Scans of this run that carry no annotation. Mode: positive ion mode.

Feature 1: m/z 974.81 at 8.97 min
Abundant [above 25% of base peak]: 226.95, 430.91
Less abundant [5-25%]: 158.96, 264.92, 294.93, 296.98, 362.93, 363.93, 431.91, 432.93, 434.90, 539.47, 584.54, 720.41, 727.78, 738.69, 898.75, 974.80

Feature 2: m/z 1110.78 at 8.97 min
Abundant [above 25% of base peak]: 82.30, 184.16, 226.95, 227.96, 362.93, 430.91, 498.90, 567.90, 568.91, 595.83, 634.87, 764.81, 1106.87
Less abundant [5-25%]: 147.44, 635.85, 691.03, 770.85, 900.64

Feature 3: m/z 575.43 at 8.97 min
Abundant [above 25% of base peak]: 158.97, 195.10, 226.94, 229.10, 298.34, 305.13, 371.16, 407.24, 410.83, 459.27, 463.30, 572.48, 573.43, 573.49, 575.42
Less abundant [5-25%]: 398.87, 419.28, 429.29

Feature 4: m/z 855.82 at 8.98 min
Abundant [above 25% of base peak]: 158.96, 207.09, 226.95, 305.00, 311.20, 362.92, 420.87, 429.09, 434.90, 497.11, 599.54, 602.90, 660.85, 759.62, 771.25, 853.77, 854.23, 855.69

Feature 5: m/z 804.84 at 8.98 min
Abundant [above 25% of base peak]: 158.97, 184.07, 207.10, 226.95, 243.95, 275.16, 311.16, 387.23, 430.91, 739.73, 772.48, 783.51, 802.51, 803.23
Less abundant [5-25%]: 180.87, 258.94, 294.94, 801.02

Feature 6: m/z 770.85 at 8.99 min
Abundant [above 25% of base peak]: 158.97, 226.95
Less abundant [5-25%]: 57.23, 69.89, 70.25, 227.95, 285.90, 294.94, 317.20, 362.93, 363.92, 371.17, 461.15, 637.49, 701.43, 738.23, 755.46, 770.68

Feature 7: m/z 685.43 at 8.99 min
Abundant [above 25% of base peak]: 685.44
Less abundant [5-25%]: 123.95, 175.90, 281.17, 312.10, 416.99, 420.84, 430.92, 488.39, 618.51, 619.93, 647.32, 663.11, 666.22, 683.14, 683.61, 685.37, 685.61

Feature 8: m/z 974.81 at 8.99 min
Abundant [above 25% of base peak]: 158.96, 226.95, 430.91
Less abundant [5-25%]: 48.51, 48.83, 227.95, 362.92, 371.16, 388.89, 431.92, 432.92, 474.90, 499.01, 545.29, 633.32, 633.79, 878.89, 972.65

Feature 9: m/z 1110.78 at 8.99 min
Abundant [above 25% of base peak]: 158.97, 226.95, 228.97, 294.94, 362.92, 430.92, 493.95, 498.91, 634.88
Less abundant [5-25%]: 191.18, 221.60, 298.92, 371.16, 415.25, 707.43, 840.77, 905.08, 1107.27

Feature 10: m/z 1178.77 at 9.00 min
Abundant [above 25% of base peak]: 226.95, 362.92, 566.88, 634.88
Less abundant [5-25%]: 119.18, 121.02, 185.18, 207.95, 228.96, 272.77, 430.92, 462.33, 498.90, 534.26, 702.86, 702.91, 722.47, 826.76

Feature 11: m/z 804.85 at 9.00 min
Abundant [above 25% of base peak]: 125.09, 137.06, 144.71, 145.63, 158.96, 226.95, 278.91, 362.91, 376.29, 387.19, 430.91, 441.87, 689.74, 704.59, 784.54, 801.03, 802.47, 804.51

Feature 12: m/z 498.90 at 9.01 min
Abundant [above 25% of base peak]: 158.97, 226.95
Less abundant [5-25%]: 51.22, 60.83, 90.98, 91.45, 130.67, 149.09, 151.11, 159.98, 162.94, 184.89, 228.95, 263.12, 281.16, 364.86, 366.90, 496.45

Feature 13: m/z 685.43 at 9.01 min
Abundant [above 25% of base peak]: 235.14, 685.44, 685.50, 685.62
Less abundant [5-25%]: 158.96, 211.03, 226.95, 232.67, 235.13, 248.94, 350.26, 362.44, 497.30, 508.92, 666.18, 683.39, 683.64, 685.59

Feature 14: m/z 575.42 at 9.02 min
Abundant [above 25% of base peak]: 106.29, 158.99, 184.90, 210.13, 235.14, 259.14, 261.15, 270.99, 277.18, 371.15, 371.88, 573.43, 575.36, 575.43
Less abundant [5-25%]: 66.54, 217.08, 530.50, 571.51

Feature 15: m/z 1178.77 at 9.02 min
Abundant [above 25% of base peak]: 226.95, 430.90, 498.90
Less abundant [5-25%]: 95.80, 174.94, 362.92, 447.90, 456.84, 493.24, 515.43, 539.83, 566.89, 571.02, 634.87, 671.22, 776.32, 832.11, 838.78

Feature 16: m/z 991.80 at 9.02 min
Abundant [above 25% of base peak]: 94.27, 135.48, 158.96, 226.53, 226.95, 242.92, 294.94, 311.93, 313.57, 323.04, 402.97, 430.94, 447.87, 455.31, 560.40, 600.50, 676.79, 815.91

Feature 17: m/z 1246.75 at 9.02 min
Abundant [above 25% of base peak]: 226.95, 362.92, 566.89
Less abundant [5-25%]: 158.97, 172.83, 216.93, 363.18, 430.91, 432.92, 479.87, 498.89, 527.46, 622.62, 634.87, 702.88, 845.77, 953.61, 1096.22

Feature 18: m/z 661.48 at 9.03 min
Abundant [above 25% of base peak]: 58.59, 151.15, 158.96, 163.51, 227.08, 230.93, 278.20, 298.92, 318.25, 322.88, 366.90, 409.74, 495.26, 601.45, 657.53, 659.73, 661.48, 661.53

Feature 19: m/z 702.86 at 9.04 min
Abundant [above 25% of base peak]: 158.96, 226.95
Less abundant [5-25%]: 126.85, 132.75, 135.00, 229.95, 230.92, 294.95, 301.21, 362.93, 369.23, 425.92, 443.36, 446.37, 447.38, 580.03, 702.48, 702.78

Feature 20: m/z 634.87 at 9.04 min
Abundant [above 25% of base peak]: 158.97, 226.95
Less abundant [5-25%]: 54.00, 55.53, 82.61, 88.37, 90.98, 111.07, 129.99, 184.39, 187.50, 263.13, 273.16, 283.25, 362.93, 434.88, 579.40, 615.71

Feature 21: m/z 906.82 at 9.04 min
Abundant [above 25% of base peak]: 158.97, 226.95, 362.93, 430.91
Less abundant [5-25%]: 65.50, 114.20, 116.12, 162.07, 191.22, 230.94, 294.94, 334.87, 355.79, 498.92, 500.30, 503.20, 706.77, 903.09

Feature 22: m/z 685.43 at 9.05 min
Abundant [above 25% of base peak]: 226.95, 685.44, 685.51
Less abundant [5-25%]: 158.96, 158.99, 188.00, 193.09, 207.11, 279.11, 385.18, 420.83, 545.40, 629.53, 666.48, 683.57, 683.66, 685.54, 685.59

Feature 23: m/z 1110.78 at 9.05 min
Abundant [above 25% of base peak]: 226.95, 362.93, 430.92, 498.91, 566.89
Less abundant [5-25%]: 158.97, 160.97, 185.06, 194.97, 426.26, 497.70, 542.86, 572.86, 634.87, 710.78, 901.73, 1012.98, 1106.74

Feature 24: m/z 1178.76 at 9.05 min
Abundant [above 25% of base peak]: 158.97, 226.95, 362.92, 498.91, 566.88
Less abundant [5-25%]: 259.37, 294.94, 311.92, 363.93, 399.19, 430.92, 516.10, 529.27, 635.72, 702.89, 770.86, 942.68, 1045.90

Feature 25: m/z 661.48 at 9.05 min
Abundant [above 25% of base peak]: 73.66, 124.05, 153.06, 162.94, 177.10, 226.94, 230.93, 243.09, 252.87, 313.16, 323.16, 330.92, 375.33, 439.19, 626.41, 659.53, 661.30, 661.49

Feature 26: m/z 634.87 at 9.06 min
Abundant [above 25% of base peak]: 158.96, 226.95
Less abundant [5-25%]: 58.74, 79.40, 90.98, 92.71, 104.15, 106.21, 151.75, 156.77, 162.94, 163.93, 164.95, 208.43, 294.93, 479.66, 599.36, 631.57

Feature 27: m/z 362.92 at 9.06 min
Abundant [above 25% of base peak]: 46.14, 76.65, 98.73, 145.29, 158.97, 182.89, 226.74, 226.94, 226.97, 271.15, 303.19, 360.11, 363.15, 363.20, 363.24
Less abundant [5-25%]: 68.91, 227.17, 232.04

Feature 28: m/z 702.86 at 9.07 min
Abundant [above 25% of base peak]: 158.96, 226.95
Less abundant [5-25%]: 90.99, 92.43, 148.88, 158.99, 163.40, 209.72, 216.93, 228.99, 230.94, 294.94, 362.92, 441.85, 690.17, 698.79, 699.64, 700.60

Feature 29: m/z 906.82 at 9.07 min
Abundant [above 25% of base peak]: 226.95
Less abundant [5-25%]: 158.88, 158.96, 178.12, 217.15, 224.38, 225.35, 227.00, 227.96, 294.94, 302.22, 362.92, 363.92, 430.91, 498.90, 566.36, 720.71, 906.84

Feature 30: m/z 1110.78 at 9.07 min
Abundant [above 25% of base peak]: 226.95, 362.92, 430.91, 498.90, 566.93
Less abundant [5-25%]: 80.47, 112.54, 158.97, 158.99, 175.49, 227.96, 237.19, 259.92, 294.95, 389.40, 481.13, 702.89, 921.91

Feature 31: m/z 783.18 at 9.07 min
Abundant [above 25% of base peak]: 158.97, 175.04, 184.06, 189.31, 226.95, 242.92, 244.88, 288.90, 361.91, 371.16, 398.88, 519.84, 529.45, 691.24, 781.20, 781.46, 783.19, 783.48

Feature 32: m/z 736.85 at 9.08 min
Abundant [above 25% of base peak]: 109.05, 123.05, 140.96, 158.97, 173.06, 184.89, 207.10, 226.95, 227.94, 230.93, 298.92, 300.79, 300.88, 432.91, 712.80, 716.14, 733.59, 734.50

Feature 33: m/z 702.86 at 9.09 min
Abundant [above 25% of base peak]: 158.97, 226.95
Less abundant [5-25%]: 57.70, 84.81, 90.99, 97.40, 230.93, 238.29, 294.93, 362.92, 516.43, 564.37, 575.33, 597.78, 639.49, 670.46, 671.32, 702.64

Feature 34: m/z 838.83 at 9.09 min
Abundant [above 25% of base peak]: 158.96, 226.95, 362.93, 430.91
Less abundant [5-25%]: 56.92, 114.09, 139.18, 159.97, 164.14, 200.45, 202.68, 206.23, 235.14, 286.98, 287.02, 329.23, 502.88, 505.31

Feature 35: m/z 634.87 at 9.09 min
Abundant [above 25% of base peak]: 158.96, 226.95
Less abundant [5-25%]: 110.62, 128.31, 179.23, 185.90, 202.27, 209.77, 227.95, 228.95, 230.92, 277.18, 442.42, 454.76, 460.82, 475.91, 569.36, 604.43

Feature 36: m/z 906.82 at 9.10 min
Abundant [above 25% of base peak]: 158.96, 226.95
Less abundant [5-25%]: 122.36, 145.49, 159.97, 211.67, 227.96, 325.05, 362.22, 362.92, 363.94, 430.91, 431.90, 566.90, 606.52, 634.86, 906.43, 906.72

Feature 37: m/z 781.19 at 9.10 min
Abundant [above 25% of base peak]: 226.95, 781.19
Less abundant [5-25%]: 158.96, 227.96, 261.14, 289.10, 298.92, 309.98, 361.75, 379.92, 447.93, 556.83, 756.84, 759.80, 760.80, 761.84, 779.46, 780.87

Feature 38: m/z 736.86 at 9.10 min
Abundant [above 25% of base peak]: 90.98, 158.96, 226.95, 736.48
Less abundant [5-25%]: 53.18, 136.12, 159.97, 226.98, 301.15, 362.92, 362.99, 395.09, 500.89, 554.74, 570.86, 692.46, 716.14, 733.46

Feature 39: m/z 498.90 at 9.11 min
Abundant [above 25% of base peak]: 90.98, 125.01, 158.96, 162.94, 226.95
Less abundant [5-25%]: 90.99, 135.00, 156.96, 181.09, 227.96, 230.92, 232.91, 252.89, 293.10, 427.52, 442.36, 460.35, 468.23

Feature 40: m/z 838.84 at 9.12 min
Abundant [above 25% of base peak]: 158.96, 226.95, 362.93
Less abundant [5-25%]: 99.62, 123.08, 154.06, 213.14, 224.99, 288.96, 294.94, 295.94, 430.91, 430.96, 442.83, 664.82, 837.16
Low abundance [below 5%]: 132.30, 159.00

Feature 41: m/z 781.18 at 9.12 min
Abundant [above 25% of base peak]: 158.98, 226.95, 293.14, 362.92, 781.18
Less abundant [5-25%]: 133.28, 157.11, 301.78, 347.26, 356.06, 360.03, 366.90, 407.21, 422.85, 529.44, 653.47, 692.98, 728.76

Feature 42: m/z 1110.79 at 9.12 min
Abundant [above 25% of base peak]: 226.95, 430.91
Less abundant [5-25%]: 109.10, 158.97, 197.03, 227.96, 258.12, 294.94, 329.25, 362.93, 389.86, 465.21, 498.90, 500.91, 566.89, 634.87, 763.38, 804.37

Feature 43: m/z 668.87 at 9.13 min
Abundant [above 25% of base peak]: 136.43, 158.97, 207.13, 223.99, 226.95, 226.98, 228.96, 233.11, 233.14, 270.92, 277.84, 298.91, 329.24, 362.92, 485.01, 557.26, 644.80, 666.21

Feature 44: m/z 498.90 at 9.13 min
Abundant [above 25% of base peak]: 158.96, 162.94, 227.97
Less abundant [5-25%]: 55.03, 70.14, 75.86, 90.98, 107.08, 144.93, 157.25, 163.94, 184.88, 226.95, 230.93, 309.11, 366.91, 441.21, 463.77

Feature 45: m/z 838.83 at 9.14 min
Abundant [above 25% of base peak]: 226.95, 362.93, 430.92
Less abundant [5-25%]: 47.55, 70.24, 124.66, 149.94, 158.97, 159.97, 163.67, 227.95, 294.94, 460.84, 465.22, 465.25, 800.70, 815.88, 816.21

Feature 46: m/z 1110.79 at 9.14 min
Abundant [above 25% of base peak]: 158.96, 226.95, 362.93, 430.91, 498.90
Less abundant [5-25%]: 172.82, 192.16, 232.89, 302.06, 349.87, 380.01, 397.24, 420.96, 566.88, 634.89, 636.51, 807.24, 832.91

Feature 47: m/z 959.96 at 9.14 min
Abundant [above 25% of base peak]: 58.94, 111.32, 158.96, 226.95, 329.25, 349.93, 397.23, 449.92, 465.22, 466.27, 498.92, 502.89, 567.91, 569.46, 610.90, 620.15, 775.16, 864.77

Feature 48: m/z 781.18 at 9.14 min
Abundant [above 25% of base peak]: 226.95, 329.24, 781.18
Less abundant [5-25%]: 123.04, 199.09, 215.06, 216.92, 242.94, 249.25, 283.14, 385.09, 397.22, 524.85, 622.13, 645.20, 647.59, 732.80, 771.51

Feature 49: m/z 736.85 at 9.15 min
Abundant [above 25% of base peak]: 158.97, 226.95, 329.24, 362.91, 397.23
Less abundant [5-25%]: 151.16, 158.99, 203.60, 299.94, 305.18, 324.03, 358.69, 363.93, 375.23, 510.23, 519.22, 668.13, 681.08

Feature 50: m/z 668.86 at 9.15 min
Abundant [above 25% of base peak]: 158.96, 226.95, 242.91, 329.24, 330.24, 397.23, 465.21
Less abundant [5-25%]: 137.05, 158.99, 193.09, 195.10, 307.19, 552.41, 611.36, 618.40, 655.35, 665.45, 666.79

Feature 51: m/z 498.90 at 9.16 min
Abundant [above 25% of base peak]: 158.96, 226.95
Less abundant [5-25%]: 52.69, 90.98, 92.02, 111.08, 128.18, 134.61, 160.90, 160.96, 182.89, 191.07, 349.29, 363.07, 366.27, 433.20, 439.26, 497.21

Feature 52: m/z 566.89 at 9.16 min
Abundant [above 25% of base peak]: 158.96, 226.95
Less abundant [5-25%]: 52.93, 90.97, 148.54, 149.00, 160.05, 162.01, 184.89, 202.37, 226.85, 227.95, 298.92, 362.91, 379.11, 485.30, 526.27, 562.35

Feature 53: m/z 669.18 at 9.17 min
Abundant [above 25% of base peak]: 226.95, 329.24, 330.24, 362.94, 397.22
Less abundant [5-25%]: 132.99, 137.05, 158.96, 189.04, 230.94, 284.28, 329.47, 363.41, 465.22, 600.69, 611.56, 637.43, 667.46

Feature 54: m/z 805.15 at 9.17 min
Abundant [above 25% of base peak]: 158.97, 226.95, 294.94, 329.25, 330.24, 362.93, 465.22
Less abundant [5-25%]: 111.56, 196.39, 227.99, 230.93, 321.26, 398.25, 466.23, 533.62, 566.88, 767.99, 805.00

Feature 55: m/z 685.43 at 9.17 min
Abundant [above 25% of base peak]: 158.81, 158.96, 174.23, 226.95, 238.91, 263.15, 329.25, 360.20, 362.92, 495.28, 597.46, 664.72, 682.16, 682.44, 683.57, 683.65, 685.44, 685.51

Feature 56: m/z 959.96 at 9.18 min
Abundant [above 25% of base peak]: 72.73, 158.96, 167.21, 226.95, 329.24, 397.22, 430.45, 465.23, 499.89, 956.83
Less abundant [5-25%]: 48.29, 395.23, 465.16, 635.47, 649.48, 674.78, 691.09, 959.68

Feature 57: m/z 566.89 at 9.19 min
Abundant [above 25% of base peak]: 158.96, 226.95
Less abundant [5-25%]: 63.28, 90.98, 112.14, 149.61, 159.96, 162.94, 175.45, 226.88, 260.00, 277.15, 401.18, 428.34, 450.13, 532.87, 544.00, 565.32

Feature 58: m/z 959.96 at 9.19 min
Abundant [above 25% of base peak]: 158.97, 165.09, 208.95, 226.95, 237.11, 329.24, 345.24, 397.23, 430.92, 465.20, 492.77, 496.87, 775.09, 785.60, 827.94
Less abundant [5-25%]: 156.94, 242.92, 809.15

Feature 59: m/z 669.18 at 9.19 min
Abundant [above 25% of base peak]: 158.96, 226.95, 329.24, 330.26
Less abundant [5-25%]: 178.92, 227.95, 230.92, 289.91, 362.95, 365.21, 397.22, 398.24, 441.23, 544.40, 601.52, 666.45, 667.42, 669.30

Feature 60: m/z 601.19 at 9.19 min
Abundant [above 25% of base peak]: 108.41, 108.83, 158.96, 221.07, 226.95, 252.92, 252.96, 298.91, 311.30, 329.25, 330.25, 362.92, 388.84, 406.90, 428.79, 543.49, 601.48
Less abundant [5-25%]: 499.46

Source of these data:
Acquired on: maXis
This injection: run type: blank
Study: ICBG Stuffs Upload
Tags: proteomics
